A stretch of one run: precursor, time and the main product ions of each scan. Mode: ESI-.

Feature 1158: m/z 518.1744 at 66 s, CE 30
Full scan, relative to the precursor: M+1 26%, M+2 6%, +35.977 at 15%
**main peaks (20-100%)** 251.0780 266.0888
**other peaks (0-20%)** 135.0307 150.0418

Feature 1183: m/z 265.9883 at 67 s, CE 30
**main peaks (20-100%)** 150.0417 219.9829
**other peaks (0-20%)** 59.0138 119.0350 134.8938 176.0574 230.1139 237.9931

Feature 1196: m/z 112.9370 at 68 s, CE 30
**main peaks (20-100%)** 112.9369
**other peaks (0-20%)** 44.9981 79.9571

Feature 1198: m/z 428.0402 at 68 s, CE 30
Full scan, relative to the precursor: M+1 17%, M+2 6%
**main peaks (20-100%)** 167.8640 252.9529 348.0855
**other peaks (0-20%)** 83.0140 112.9370 128.0351 142.0504 143.0463 160.0074 175.0183 185.8739 211.8538 227.0682 239.0659 296.0885 296.9421 314.0981 330.0757 346.0697 348.1400 428.0436

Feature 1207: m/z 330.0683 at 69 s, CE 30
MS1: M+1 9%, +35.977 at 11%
**main peaks (20-100%)** 61.9882

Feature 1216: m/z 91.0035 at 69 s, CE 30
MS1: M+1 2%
**main peaks (20-100%)** 44.9981

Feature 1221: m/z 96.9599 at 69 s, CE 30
**main peaks (20-100%)** 96.9598

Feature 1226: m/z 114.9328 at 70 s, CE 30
**main peaks (20-100%)** 114.9326
**other peaks (0-20%)** 59.0136 71.0137 71.0502 81.9527

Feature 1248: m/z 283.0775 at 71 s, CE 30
**main peaks (20-100%)** 61.9882 238.0202 256.0306
**other peaks (0-20%)** 98.9566 107.9069 129.9463 142.9462 151.0259 152.8957 154.8953 209.0295 210.0245 237.0225 237.9372 248.9423 255.0327 268.0378

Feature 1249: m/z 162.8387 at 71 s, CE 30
**main peaks (20-100%)** 162.8387
**other peaks (0-20%)** 59.0137 73.0294 80.9652 87.8681 91.0551 91.8833 119.0495

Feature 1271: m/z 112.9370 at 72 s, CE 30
**main peaks (20-100%)** 112.9369
**other peaks (0-20%)** 44.9981 68.9957 79.9572 85.0292

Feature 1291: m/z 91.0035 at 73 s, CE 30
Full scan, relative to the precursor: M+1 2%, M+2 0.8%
**main peaks (20-100%)** 44.9981

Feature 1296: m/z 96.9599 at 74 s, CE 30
**main peaks (20-100%)** 96.9598

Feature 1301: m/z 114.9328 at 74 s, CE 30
**main peaks (20-100%)** 114.9327
**other peaks (0-20%)** 59.0138 71.0138 71.0501 79.9572 81.9528

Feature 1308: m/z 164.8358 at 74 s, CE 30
**main peaks (20-100%)** 164.8358
**other peaks (0-20%)** 79.9574 80.9651 96.9598 121.0663 147.0447

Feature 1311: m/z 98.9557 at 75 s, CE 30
**main peaks (20-100%)** 98.9559
**other peaks (0-20%)** 55.0189 71.0137 72.9930

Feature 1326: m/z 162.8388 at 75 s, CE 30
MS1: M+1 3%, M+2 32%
**main peaks (20-100%)** 162.8387
**other peaks (0-20%)** 59.0137 79.9573 91.0554 119.0502

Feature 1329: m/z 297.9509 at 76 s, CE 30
**main peaks (20-100%)** 80.9651 104.9100 215.9988 217.9949 297.9504
**other peaks (0-20%)** 125.9388 177.0316 207.8320 215.9748 218.8891 223.9754 233.9905

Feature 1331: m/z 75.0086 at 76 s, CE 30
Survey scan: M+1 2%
**main peaks (20-100%)** 75.0086
**other peaks (0-20%)** 72.9930

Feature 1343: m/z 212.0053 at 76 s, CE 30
**main peaks (20-100%)** 80.9651 104.9105 152.0140 168.8718
**other peaks (0-20%)** 79.9577 130.0339 132.0491 136.9913 148.0437 165.0226

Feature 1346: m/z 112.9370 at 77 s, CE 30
**main peaks (20-100%)** 112.9370
**other peaks (0-20%)** 44.9981 68.9956 79.9572 85.0292

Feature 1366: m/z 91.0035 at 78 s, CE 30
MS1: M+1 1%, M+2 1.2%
**main peaks (20-100%)** 44.9981

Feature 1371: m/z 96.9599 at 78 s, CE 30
**main peaks (20-100%)** 96.9599

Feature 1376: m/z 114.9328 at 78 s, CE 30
**main peaks (20-100%)** 114.9327
**other peaks (0-20%)** 59.0137 71.0138 71.0501 79.9576 81.9530

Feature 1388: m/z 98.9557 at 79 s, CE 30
**main peaks (20-100%)** 98.9558
**other peaks (0-20%)** 44.9516 55.0188 71.0140 72.9930

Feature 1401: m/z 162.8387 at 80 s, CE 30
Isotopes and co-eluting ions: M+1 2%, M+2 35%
**main peaks (20-100%)** 162.8386
**other peaks (0-20%)** 59.0137 91.0552 119.0502

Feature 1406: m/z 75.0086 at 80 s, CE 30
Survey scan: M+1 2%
**main peaks (20-100%)** 75.0086
**other peaks (0-20%)** 72.9930

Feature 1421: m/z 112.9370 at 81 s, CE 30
**main peaks (20-100%)** 112.9369
**other peaks (0-20%)** 44.9981 68.9955 79.9573 85.0291

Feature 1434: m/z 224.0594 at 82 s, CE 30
**main peaks (20-100%)** 80.9651 142.0871
**other peaks (0-20%)** 61.9885 74.0156 98.0974 111.1247 144.9094 154.1504 178.8344 183.1966

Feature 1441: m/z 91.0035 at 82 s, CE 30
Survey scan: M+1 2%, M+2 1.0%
**main peaks (20-100%)** 44.9981

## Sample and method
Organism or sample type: Mus musculus
Mass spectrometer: Thermo Orbitrap Exploris 120
Study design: Young mice were gavaged with sodium fluoride at low or high dose or with saline for 8 weeks to test how fluoride affects the intestinal barrier and gut microbiota. Ileal contents were profiled by untargeted metabolomics to link metabolite changes to barrier and cytoskeleton effects.
Strain: C57BL/6J
Material: ileal contents
Time: 8 weeks
Extract: 80% methanol-water
Treatment: sodium fluoride (gavage)
Dose: 12 mg/kg
Title: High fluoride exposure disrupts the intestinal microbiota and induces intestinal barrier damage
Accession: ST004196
